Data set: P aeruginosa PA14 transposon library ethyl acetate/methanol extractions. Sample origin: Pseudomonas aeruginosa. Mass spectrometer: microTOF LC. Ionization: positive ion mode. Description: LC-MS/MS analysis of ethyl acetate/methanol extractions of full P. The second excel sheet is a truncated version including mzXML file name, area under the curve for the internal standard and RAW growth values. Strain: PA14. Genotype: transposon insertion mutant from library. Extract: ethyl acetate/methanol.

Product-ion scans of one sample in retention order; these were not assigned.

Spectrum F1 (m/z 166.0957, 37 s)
77.040 0.167
79.055 0.033
91.057 0.084
93.070 0.090
95.051 0.129
103.057 1.000
104.060 0.069
105.045 0.094
119.076 0.035
120.085 0.766
121.087 0.093

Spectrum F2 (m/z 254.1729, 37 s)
98.064 0.053
110.072 0.034
125.073 0.166
154.076 0.090
167.119 0.136
168.125 0.064
194.134 0.035
195.117 1.000
196.122 0.181
212.138 0.045
254.175 0.062

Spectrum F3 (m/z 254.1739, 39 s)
70.068 0.032
98.059 0.057
125.075 0.131
126.080 0.040
154.073 0.034
167.119 0.285
194.127 0.044
195.116 1.000
196.116 0.122

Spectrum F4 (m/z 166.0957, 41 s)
77.039 0.044
78.046 0.031
91.056 0.081
93.069 0.052
95.051 0.141
102.045 0.039
103.058 1.000
104.061 0.055
105.046 0.126
120.084 0.672
121.087 0.039

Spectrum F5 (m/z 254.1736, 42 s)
98.061 0.057
122.097 0.053
125.075 0.103
167.121 0.232
194.129 0.032
195.116 1.000
196.121 0.174
212.138 0.035

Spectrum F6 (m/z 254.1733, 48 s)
84.082 0.042
98.061 0.058
124.107 0.039
125.073 0.127
127.083 0.045
136.077 0.049
154.079 0.036
167.118 0.182
168.120 0.040
169.134 0.063
193.091 0.039
195.115 1.000
196.117 0.064
197.130 0.042
209.086 0.070
216.937 0.043
220.117 0.031
237.134 0.040

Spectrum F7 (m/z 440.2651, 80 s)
130.056 0.051
147.075 0.132
148.001 0.065
169.136 0.065
183.152 0.100
195.044 0.062
197.104 0.089
199.116 0.078
214.129 0.051
218.093 0.051
227.109 0.092
228.011 0.054
230.111 0.187
244.130 1.000
251.119 0.081
343.188 0.065
362.995 0.097
368.970 0.051

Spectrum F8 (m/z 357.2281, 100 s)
70.067 0.134
86.099 0.125
97.067 0.040
102.052 0.058
115.042 0.040
130.056 0.260
141.105 0.045
147.078 0.568
148.086 0.049
155.118 0.074
171.075 0.058
183.154 0.159
185.168 0.148
187.159 0.049
189.087 0.056
197.142 0.051
206.019 0.034
210.037 0.051
224.140 0.052
225.048 0.040
226.120 0.049
227.102 0.155
228.108 0.042
229.159 0.117
241.101 0.088
244.134 1.000
245.138 0.117
246.135 0.052
250.161 0.036
263.097 0.042
271.149 0.045
276.168 0.051
286.085 0.042
309.105 0.043
327.041 0.060

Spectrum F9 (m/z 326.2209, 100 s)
70.069 0.072
72.084 0.058
98.068 0.043
116.072 0.063
117.081 0.070
146.031 0.041
158.021 0.043
158.093 0.047
166.060 0.047
170.060 0.056
183.152 0.144
191.051 0.038
213.125 1.000
214.129 0.282
215.138 0.038
220.075 0.038
243.124 0.034
244.059 0.054

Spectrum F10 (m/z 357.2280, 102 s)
70.066 0.106
84.044 0.038
86.095 0.054
101.076 0.052
102.059 0.031
111.077 0.036
130.053 0.134
136.033 0.031
147.079 0.667
148.081 0.057
183.149 0.065
185.168 0.045
211.160 0.047
227.106 0.270
228.108 0.037
229.145 0.039
244.133 1.000
245.136 0.111
246.137 0.034

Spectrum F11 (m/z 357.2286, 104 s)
70.067 0.065
86.099 0.070
130.052 0.208
147.079 0.461
183.153 0.090
198.128 0.037
227.104 0.183
244.132 1.000
245.136 0.111

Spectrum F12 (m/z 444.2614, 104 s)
70.067 0.104
71.064 0.060
83.062 0.060
86.102 0.055
87.053 0.064
115.089 0.055
123.059 0.055
130.056 0.060
140.073 0.336
146.065 0.058
147.073 0.060
148.079 0.078
157.100 0.056
159.096 0.069
167.084 0.062
168.112 0.055
169.134 0.093
183.152 0.058
184.112 0.382
185.097 0.251
188.073 0.135
199.118 0.058
202.116 0.227
212.105 0.204
213.093 0.165
215.143 1.000
216.143 0.118
217.142 0.064
230.115 0.491
244.133 0.096
264.142 0.111
280.122 0.058
288.130 0.064
292.147 0.071
316.198 0.113
327.167 0.060

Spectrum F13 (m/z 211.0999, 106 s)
110.058 0.072
114.093 0.051
120.093 0.049
152.092 0.042
154.079 0.061
168.069 1.000
169.073 0.179
170.068 0.063
173.073 0.068
181.071 0.048
182.083 0.120
183.093 0.639
184.066 0.067
196.067 0.354
197.069 0.148

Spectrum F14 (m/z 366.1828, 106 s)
70.068 0.104
91.059 0.035
102.058 0.043
110.076 0.120
111.077 0.054
118.076 0.061
119.048 0.067
121.080 0.039
122.071 0.056
128.087 0.063
136.078 0.407
137.083 0.056
141.105 0.069
160.078 0.044
166.066 0.056
173.056 0.054
175.117 0.048
179.137 0.048
181.105 0.061
188.119 0.041
197.114 0.063
203.103 1.000
217.086 0.052
229.168 0.035
230.047 0.054
232.975 0.050
234.130 0.035
235.121 0.052
236.128 0.052
251.159 0.100
253.157 0.056
293.026 0.044
297.076 0.037
312.182 0.044
351.216 0.056

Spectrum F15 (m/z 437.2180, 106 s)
70.066 0.148
71.070 0.083
119.075 0.089
131.112 0.071
136.076 0.219
144.080 0.092
146.061 0.157
147.072 0.098
155.117 0.065
156.079 0.182
181.088 0.092
188.070 0.178
189.102 0.114
191.086 0.126
203.105 1.000
205.096 0.071
207.121 0.169
208.119 0.068
209.104 0.083
211.141 0.111
213.095 0.077
215.147 0.086
220.074 0.080
227.108 0.175
229.155 0.132
230.114 0.117
233.131 0.080
253.864 0.141
254.158 0.068
265.119 0.092
272.167 0.071
279.045 0.132
308.119 0.108
326.211 0.071
347.214 0.068
366.184 0.108

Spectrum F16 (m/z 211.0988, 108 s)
114.093 0.039
140.054 0.030
153.060 0.030
166.060 0.031
167.069 0.044
168.070 1.000
169.076 0.070
175.091 0.030
182.082 0.076
183.096 0.247
196.065 0.419
197.067 0.070
198.077 0.048

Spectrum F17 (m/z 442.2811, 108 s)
70.065 0.059
86.097 0.118
107.136 0.038
130.049 0.084
147.079 0.038
159.096 0.039
169.135 0.065
170.134 0.043
173.129 0.054
177.104 0.030
183.152 0.081
184.116 0.033
185.101 0.030
185.172 0.075
186.170 0.030
188.076 0.178
189.074 0.039
197.044 0.034
197.128 0.034
211.146 0.044
213.092 0.274
214.097 0.046
215.141 0.048
220.093 0.038
227.105 0.047
230.117 1.000
231.113 0.135
244.131 0.147
272.168 0.031
311.103 0.030
326.191 0.046

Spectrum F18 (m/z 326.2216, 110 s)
70.068 0.112
86.100 0.108
116.071 0.185
146.038 0.038
162.101 0.032
168.085 0.035
172.045 0.086
183.150 0.062
190.034 0.084
211.142 0.051
213.126 1.000
213.220 0.051
214.130 0.083
215.137 0.065
216.149 0.033

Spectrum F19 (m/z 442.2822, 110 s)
70.070 0.104
86.099 0.069
116.076 0.033
133.064 0.045
169.132 0.032
173.132 0.049
185.098 0.053
185.170 0.192
196.061 0.032
197.140 0.042
200.135 0.031
212.101 0.057
213.093 0.243
214.096 0.039
227.100 0.035
230.118 1.000
231.120 0.101
244.133 0.110

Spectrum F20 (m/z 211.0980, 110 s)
141.062 0.061
156.088 0.040
168.070 1.000
169.075 0.113
182.088 0.057
183.094 0.303
184.095 0.058
196.064 0.371
197.073 0.069

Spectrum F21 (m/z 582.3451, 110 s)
70.067 0.039
84.083 0.165
111.091 0.031
119.891 0.041
129.105 0.807
130.107 0.088
195.080 0.100
212.110 0.088
215.142 1.000
216.143 0.172
225.124 0.035
226.156 0.048
229.158 0.050
240.134 0.453
241.134 0.043
242.141 0.040
250.110 0.031
254.158 0.032
257.163 0.052
287.726 0.036
301.155 0.041
325.229 0.042
333.162 0.045
343.242 0.174
351.168 0.214
368.197 0.212
369.199 0.035
465.248 0.153
466.237 0.058
467.254 0.035
483.258 0.050
536.311 0.039
564.309 0.054
565.294 0.035

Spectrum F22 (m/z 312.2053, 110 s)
70.069 0.057
72.083 0.052
84.047 0.118
95.061 0.080
98.068 0.057
116.076 0.127
123.094 0.048
141.135 0.064
153.100 0.064
161.080 0.048
169.137 0.316
177.886 0.043
197.130 0.084
198.101 0.086
199.116 0.052
213.126 1.000
214.135 0.068
248.078 0.080
262.167 0.043
270.205 0.052
299.168 0.050

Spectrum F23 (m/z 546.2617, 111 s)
86.098 0.123
102.056 0.191
119.081 0.201
131.076 0.113
148.063 0.293
156.087 0.106
157.096 0.167
171.117 0.218
178.047 0.116
183.113 0.201
185.097 0.300
187.112 0.222
189.091 0.123
199.110 0.191
201.118 0.171
202.127 0.150
211.119 0.133
212.122 0.143
214.099 0.136
215.143 0.669
229.117 0.102
230.118 0.799
235.098 0.782
237.129 0.119
251.716 0.126
264.131 0.113
300.128 0.106
314.140 0.123
315.129 0.130
316.195 0.212
318.214 0.116
319.865 0.116
331.159 0.174
332.146 1.000
333.151 0.147
334.156 0.130

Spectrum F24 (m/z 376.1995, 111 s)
70.069 0.133
71.080 0.081
86.098 0.121
125.074 0.181
132.110 0.098
135.091 0.076
136.078 0.079
146.053 0.074
147.126 0.083
153.106 0.802
155.086 0.076
156.095 0.081
169.072 0.093
175.108 0.088
181.096 0.343
199.087 0.174
207.137 0.074
212.098 0.133
217.092 0.083
218.084 0.071
229.158 0.455
230.154 0.169
233.136 0.079
239.144 0.498
240.142 0.079
263.107 0.167
267.132 0.176
276.168 0.083
287.142 0.088
294.184 0.190
295.177 0.074
312.194 1.000
313.191 0.100
350.119 0.086
352.113 0.079
358.191 0.079

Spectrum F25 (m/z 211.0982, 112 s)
168.072 1.000
169.073 0.095
181.081 0.045
182.086 0.064
183.095 0.217
196.067 0.313
197.071 0.060

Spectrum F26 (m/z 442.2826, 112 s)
70.068 0.067
86.099 0.075
133.063 0.050
147.080 0.077
173.131 0.080
185.168 0.166
201.129 0.036
212.110 0.042
213.092 0.148
214.096 0.031
227.103 0.036
230.118 1.000
231.121 0.101
233.073 0.069
244.133 0.295

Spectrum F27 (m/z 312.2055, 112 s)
70.068 0.110
116.074 0.074
169.137 0.185
213.127 1.000
214.130 0.143
215.136 0.033

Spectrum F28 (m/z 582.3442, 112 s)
70.066 0.083
84.080 0.233
106.051 0.095
129.104 0.568
138.130 0.074
139.085 0.083
147.083 0.083
167.081 0.196
180.079 0.229
204.103 0.076
210.111 0.069
210.185 0.113
211.091 0.074
212.099 0.067
215.143 1.000
216.073 0.113
216.145 0.143
217.158 0.088
226.158 0.097
240.133 0.231
244.109 0.069
261.085 0.074
274.191 0.072
306.143 0.085
315.141 0.085
326.195 0.085
338.166 0.069
343.234 0.155
351.164 0.310
352.179 0.102
368.192 0.106
437.253 0.150
465.243 0.106
483.286 0.074
510.262 0.085
565.289 0.104

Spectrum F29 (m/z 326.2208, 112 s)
70.068 0.153
84.082 0.039
84.961 0.032
86.097 0.046
110.077 0.034
112.074 0.039
114.045 0.036
116.073 0.101
117.074 0.039
118.076 0.031
120.082 0.038
129.099 0.039
146.092 0.032
152.085 0.037
167.056 0.034
172.043 0.072
173.099 0.032
178.056 0.034
180.118 0.035
181.054 0.031
184.155 0.040
190.039 0.094
191.042 0.054
207.110 0.037
211.150 0.049
213.128 1.000
214.131 0.197
215.141 0.058
216.112 0.044
217.120 0.031
229.146 0.050
254.169 0.032
256.093 0.032
260.138 0.036
276.179 0.038
299.113 0.035

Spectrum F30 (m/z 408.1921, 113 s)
70.069 0.185
91.046 0.033
101.070 0.030
102.052 0.038
130.071 0.042
136.080 0.162
137.081 0.054
147.051 0.064
148.060 0.054
189.109 0.038
190.066 0.040
211.155 0.038
221.088 0.035
233.133 0.033
240.073 0.033
245.118 1.000
246.129 0.076
249.144 0.054
256.073 0.033
297.110 0.037
318.169 0.031

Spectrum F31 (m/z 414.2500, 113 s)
70.063 0.162
86.099 0.124
113.034 0.089
129.106 0.076
130.052 0.232
143.124 0.184
147.083 0.257
149.081 0.086
155.078 0.079
168.120 0.076
171.158 0.178
173.090 0.083
178.090 0.098
182.059 0.105
187.072 0.098
196.109 0.108
197.098 0.108
199.071 0.108
204.112 0.114
212.111 0.111
213.130 0.384
214.130 0.086
215.114 0.108
217.135 0.083
227.105 0.162
241.032 0.089
244.130 1.000
245.134 0.165
250.151 0.092
251.079 0.092
268.166 0.083
276.179 0.079
286.161 0.124
295.059 0.083
302.141 0.111
307.136 0.076

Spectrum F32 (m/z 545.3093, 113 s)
70.069 0.103
101.076 0.082
119.087 0.225
127.094 0.097
130.064 0.082
140.077 0.111
167.122 0.074
169.064 0.078
169.138 0.097
171.121 0.162
185.096 0.164
187.112 0.084
190.101 0.071
195.079 0.351
197.134 0.092
199.104 0.130
203.106 0.269
213.094 0.099
214.104 0.086
215.144 0.943
216.144 0.172
230.116 1.000
231.119 0.071
233.093 0.074
235.092 0.099
244.131 0.191
272.160 0.095
275.121 0.074
288.137 0.086
298.172 0.099
316.191 0.164
319.672 0.074
331.165 0.240
332.157 0.206
403.677 0.080
466.242 0.076

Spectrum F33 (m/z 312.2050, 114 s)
70.065 0.133
72.088 0.064
86.099 0.058
87.053 0.074
98.061 0.058
116.076 0.121
117.074 0.047
120.086 0.090
136.063 0.062
143.065 0.051
147.111 0.086
153.069 0.053
156.080 0.064
169.137 0.193
170.085 0.072
170.143 0.057
181.097 0.058
190.031 0.066
194.200 0.051
197.129 0.086
198.109 0.049
204.076 0.051
204.139 0.072
213.128 1.000
214.129 0.160
215.142 0.097
227.131 0.064
231.064 0.064
237.139 0.053
238.043 0.051
240.172 0.049
246.169 0.060
254.881 0.055
262.126 0.058
263.149 0.049
282.164 0.058

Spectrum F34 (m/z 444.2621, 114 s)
70.066 0.059
86.098 0.129
116.070 0.057
130.053 0.057
133.063 0.060
147.080 0.244
169.132 0.067
173.132 0.310
174.137 0.033
185.166 0.044
197.136 0.077
198.122 0.039
213.094 0.147
227.104 0.137
230.116 0.495
231.113 0.086
232.118 0.037
244.132 1.000
245.135 0.116
247.126 0.034
366.673 0.033

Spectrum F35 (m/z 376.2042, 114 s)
70.067 0.095
115.069 0.063
125.074 0.482
135.095 0.105
141.105 0.059
142.114 0.074
153.101 0.333
154.105 0.107
164.071 0.093
181.100 0.418
183.083 0.166
183.152 0.098
193.136 0.071
199.120 0.076
200.098 0.066
207.100 0.059
216.075 0.059
217.099 0.139
220.160 0.110
227.148 0.095
229.158 0.755
236.168 0.061
238.171 0.063
239.140 0.746
240.155 0.081
241.151 0.098
250.206 0.061
267.143 0.137
294.180 0.448
295.179 0.118
312.196 1.000
313.205 0.151
314.199 0.095
341.156 0.162
358.183 0.063
368.727 0.088

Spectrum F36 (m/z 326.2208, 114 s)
70.067 0.100
86.101 0.049
116.071 0.106
143.058 0.034
183.154 0.105
190.039 0.068
213.127 1.000
214.128 0.081
215.139 0.034
217.125 0.038
253.144 0.031
255.120 0.033

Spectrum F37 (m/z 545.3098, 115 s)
119.086 0.248
120.089 0.052
134.058 0.035
140.071 0.054
147.088 0.034
153.105 0.049
171.115 0.046
181.096 0.098
195.078 0.178
199.112 0.145
203.105 0.061
212.112 0.094
213.091 0.087
214.100 0.048
215.142 1.000
216.144 0.082
229.159 0.062
230.117 0.836
231.125 0.060
244.138 0.052
258.107 0.046
264.136 0.040
286.148 0.055
287.148 0.065
295.139 0.040
296.123 0.034
298.178 0.161
316.190 0.234
327.203 0.043
331.162 0.177
332.165 0.087
366.196 0.065
373.195 0.049
408.224 0.035
431.177 0.040
531.706 0.040

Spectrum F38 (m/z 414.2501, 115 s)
70.063 0.034
86.094 0.067
107.051 0.031
113.075 0.040
116.076 0.046
129.113 0.031
130.053 0.072
137.113 0.041
143.119 0.036
144.080 0.039
147.080 0.299
156.088 0.034
169.138 0.064
171.146 0.066
173.057 0.043
186.089 0.036
193.108 0.043
198.125 0.035
203.102 0.041
204.112 0.033
213.126 0.295
214.127 0.039
224.112 0.031
226.120 0.060
227.103 0.158
228.176 0.031
244.134 1.000
245.131 0.113
251.150 0.039
254.200 0.048
302.127 0.040
314.169 0.041
328.068 0.040
330.092 0.043
349.047 0.033
365.186 0.031

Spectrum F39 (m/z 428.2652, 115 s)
70.067 0.040
84.082 0.033
86.099 0.047
98.061 0.080
101.076 0.035
107.051 0.036
115.083 0.041
130.049 0.094
141.135 0.039
147.080 0.343
148.085 0.086
157.139 0.074
167.108 0.060
170.143 0.040
176.089 0.033
182.067 0.049
183.155 0.068
197.132 0.085
200.107 0.041
212.148 0.038
217.121 0.129
227.106 0.104
228.108 0.035
229.158 0.060
244.132 1.000
245.138 0.141
254.017 0.047
255.064 0.034
269.086 0.041
280.027 0.038
287.089 0.035
314.172 0.148
315.107 0.039
326.201 0.035
344.182 0.034
375.119 0.034

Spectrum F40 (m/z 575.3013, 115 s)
97.029 0.078
116.070 0.075
120.086 0.363
127.094 0.073
136.078 0.080
148.063 0.078
172.061 0.075
173.129 0.114
185.157 0.092
187.107 0.134
195.114 0.117
198.133 0.097
215.141 0.161
216.105 0.100
217.139 0.601
226.120 0.416
227.126 0.112
231.102 0.083
234.109 0.268
244.132 0.078
245.132 0.436
263.118 0.088
287.110 0.083
313.130 0.090
314.133 0.153
316.115 0.078
329.201 0.100
331.165 0.681
332.166 0.102
340.156 0.095
346.161 0.080
363.210 0.075
427.202 0.075
428.213 1.000
429.211 0.290
575.297 0.112
